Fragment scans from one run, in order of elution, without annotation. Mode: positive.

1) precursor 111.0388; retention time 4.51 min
peaks = {79.0137: 1000, 97.0267: 986, 99.0124: 972, 88.0248: 615, 108.8739: 482, 87.0006: 469, 96.0105: 469, 91.0277: 196, 92.0777: 98, 105.0111: 91}

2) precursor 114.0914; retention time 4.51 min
peaks = {114.0915: 1000, 108.0148: 135}

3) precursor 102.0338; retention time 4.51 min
peaks = {84.9603: 1000, 88.0244: 980, 79.0178: 869, 90.9879: 293}

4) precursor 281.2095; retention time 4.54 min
peaks = {281.2055: 1000, 265.2110: 522, 83.0363: 478, 96.0885: 457, 221.0795: 420, 196.0357: 413, 181.1619: 398, 245.8889: 370, 214.9915: 217}

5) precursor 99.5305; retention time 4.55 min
peaks = {97.0281: 1000, 88.0238: 545}

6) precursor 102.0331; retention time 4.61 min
peaks = {79.0170: 1000, 88.0222: 938, 97.0294: 818, 87.0362: 259, 84.9585: 224, 91.0278: 197, 100.0931: 96, 82.1114: 54, 97.0849: 50}

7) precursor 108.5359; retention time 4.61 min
peaks = {98.5109: 1000, 76.9963: 390, 77.9992: 390, 89.5054: 88}

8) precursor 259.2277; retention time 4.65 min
peaks = {183.1752: 1000, 201.1850: 611, 237.9699: 532, 103.0744: 518, 210.0557: 446, 215.0815: 446, 225.1534: 446, 184.1766: 425, 189.1241: 425, 147.1139: 417, 242.2146: 396, 161.1338: 381, 170.0976: 381, 95.0873: 374, 219.2013: 374, 194.9791: 360, 182.7814: 295, 243.1592: 266, 227.0216: 252, 219.0620: 245, 109.1000: 237, 128.9522: 230}

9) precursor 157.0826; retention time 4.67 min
peaks = {157.0830: 1000, 110.0490: 175, 139.9619: 117, 133.0478: 53}

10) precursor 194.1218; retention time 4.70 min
peaks = {135.0457: 1000, 154.9671: 627, 182.0947: 627, 169.0777: 452, 113.9623: 444, 137.0701: 413, 141.9706: 405, 133.9713: 389, 136.0757: 198}

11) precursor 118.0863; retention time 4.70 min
peaks = {118.0852: 1000, 100.5191: 127}

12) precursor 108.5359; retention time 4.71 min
peaks = {87.0036: 1000, 95.0118: 1000, 98.0116: 839, 99.9459: 564}

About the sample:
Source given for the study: Homo sapiens
Acquired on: maXis
Preparation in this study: Products extracted in 50:50 ethanol/water, dried, resuspended with internal standards (fluconazole, amitriptyline); UPLC C18 column, maXis Q-TOF, positive ESI, data-dependent MS/MS, m/z 80-2000.
Sample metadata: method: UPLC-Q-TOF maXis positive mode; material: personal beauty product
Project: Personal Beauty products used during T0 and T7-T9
